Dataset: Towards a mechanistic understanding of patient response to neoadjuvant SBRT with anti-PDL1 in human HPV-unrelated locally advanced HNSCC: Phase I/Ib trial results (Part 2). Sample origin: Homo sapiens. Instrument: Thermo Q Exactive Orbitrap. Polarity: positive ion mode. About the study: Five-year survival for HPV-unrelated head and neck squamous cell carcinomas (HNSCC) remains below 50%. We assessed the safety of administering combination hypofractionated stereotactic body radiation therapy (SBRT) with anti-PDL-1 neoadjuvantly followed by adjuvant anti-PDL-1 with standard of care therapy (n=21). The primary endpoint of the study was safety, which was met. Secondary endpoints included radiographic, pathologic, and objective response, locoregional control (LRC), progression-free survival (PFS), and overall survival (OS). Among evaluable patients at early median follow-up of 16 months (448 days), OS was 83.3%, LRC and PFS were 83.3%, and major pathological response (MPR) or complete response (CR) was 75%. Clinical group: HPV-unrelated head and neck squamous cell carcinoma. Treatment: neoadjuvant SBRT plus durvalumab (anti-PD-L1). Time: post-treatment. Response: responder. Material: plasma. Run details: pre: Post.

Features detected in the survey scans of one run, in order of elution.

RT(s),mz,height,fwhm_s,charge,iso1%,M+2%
55,329.034,3.1e4,5,-,-,-
55,208.065,2.9e4,6,-,-,-
55,475.946,5.0e4,10,-,-,-
55,294.959,3.7e4,11,-,-,-
55,293.973,3.5e4,7,-,-,-
55,310.003,1.0e5,5,-,-,-
55,144.997,4.9e4,7,-,-,-
55,166.506,3.1e4,2,-,-,-
56,240.987,9.3e4,11,-,-,-
56,201.955,7.8e4,14,-,-,-
56,328.014,7.6e4,7,-,-,-
56,166.018,5.4e4,7,-,-,-
56,384.965,3.3e4,12,-,-,-
56,219.966,8.8e4,11,-,-,-
56,333.001,8.6e4,9,-,-,-
56,329.006,7.2e4,15,-,-,-
56,238.988,6.4e4,12,-,-,-
56,172.992,5.4e4,7,-,-,-
56,276.986,5.2e4,7,-,-,-
56,167.017,5.0e4,7,-,-,-
56,112.519,4.9e4,5,-,-,-
56,313.034,4.3e4,10,-,-,-
56,159.113,3.9e4,10,-,-,-
56,196.008,1.8e5,8,-,-,-
56,288.983,5.1e4,15,-,-,-
56,619.974,4.7e4,9,-,-,-
56,282.930,4.6e4,7,-,-,-
56,304.024,4.3e4,8,-,-,-
56,342.015,4.2e4,11,-,-,-
56,674.808,3.6e4,11,-,-,-
56,304.998,3.3e4,6,-,-,-
56,372.098,3.2e4,2,-,-,-
56,210.009,2.8e4,2,-,-,-
56,154.982,2.6e4,4,-,-,-
57,350.015,6.8e4,9,-,-,-
57,170.010,3.8e4,5,-,-,-
57,169.013,3.8e4,5,-,-,-
57,307.991,2.8e4,2,-,-,-
57,291.951,2.9e5,11,-,-,-
57,332.977,1.5e5,11,-,-,-
57,314.982,4.8e4,6,-,-,-
57,324.946,3.7e4,9,-,-,-
57,94.065,3.0e4,2,-,-,-
57,281.922,1.4e5,15,-,-,-
57,371.019,5.2e4,31,-,-,-
57,261.009,4.8e4,17,-,-,-
57,338.034,3.6e4,14,-,-,-
57,322.964,3.1e4,2,-,-,-
58,130.982,5.3e4,11,-,-,-
58,201.024,4.7e4,9,-,-,-
58,158.081,2.6e4,7,-,-,-
59,133.105,3.8e5,11,-,-,-
59,154.997,4.3e4,5,-,-,-
59,194.049,4.0e4,11,-,-,-
59,299.932,3.5e4,6,-,-,-
59,101.096,2.9e4,3,-,-,-
59,79.018,5.5e4,27,-,-,-
59,88.503,3.4e4,36,-,-,-
59,198.041,2.8e4,12,-,-,-
59,181.993,1.1e5,13,-,-,-
59,214.003,7.6e4,10,-,-,-
59,112.519,6.4e4,4,-,-,-
59,153.002,5.8e4,9,-,-,-
59,264.964,5.0e4,16,-,-,-
59,295.988,3.6e4,14,-,-,-
59,155.974,3.3e4,12,-,-,-
59,149.988,2.8e4,20,-,-,-
59,158.977,2.7e4,8,-,-,-
59,118.065,2.6e4,7,-,-,-
60,172.977,2.2e5,16,-,-,-
60,224.039,2.0e5,14,-,-,-
60,148.018,1.2e5,38,-,-,-
60,283.919,5.3e4,12,-,-,-
60,169.122,4.0e4,58,-,-,-
60,335.977,3.2e4,13,-,-,-
60,313.998,3.1e4,25,-,-,-
60,125.096,2.6e4,32,-,-,-
60,152.003,6.9e4,13,-,-,-
60,120.102,5.2e4,26,-,-,-
60,232.953,4.1e4,9,-,-,-
60,95.044,3.8e4,24,-,-,-
60,208.039,2.5e4,4,-,-,-
60,111.044,2.4e4,6,-,-,-
60,139.112,2.4e4,10,-,-,-
60,199.169,2.4e4,6,-,-,-
61,269.087,3.8e4,4,-,-,-
61,196.045,3.7e5,13,-,-,-
61,143.118,9.5e4,23,-,-,-
61,144.138,8.6e4,20,-,-,-
61,142.123,4.8e4,24,-,-,-
61,88.023,3.3e4,4,-,-,-
61,104.107,3.2e5,23,-,-,-
61,237.954,5.0e4,26,-,-,-
61,99.014,4.2e4,7,-,-,-
61,195.048,3.8e4,11,-,-,-
61,152.071,3.0e4,29,-,-,-
61,146.081,2.9e4,15,-,-,-
61,83.085,2.8e4,20,-,-,-
61,126.091,2.4e4,4,-,-,-
62,83.068,6.6e4,26,-,-,-
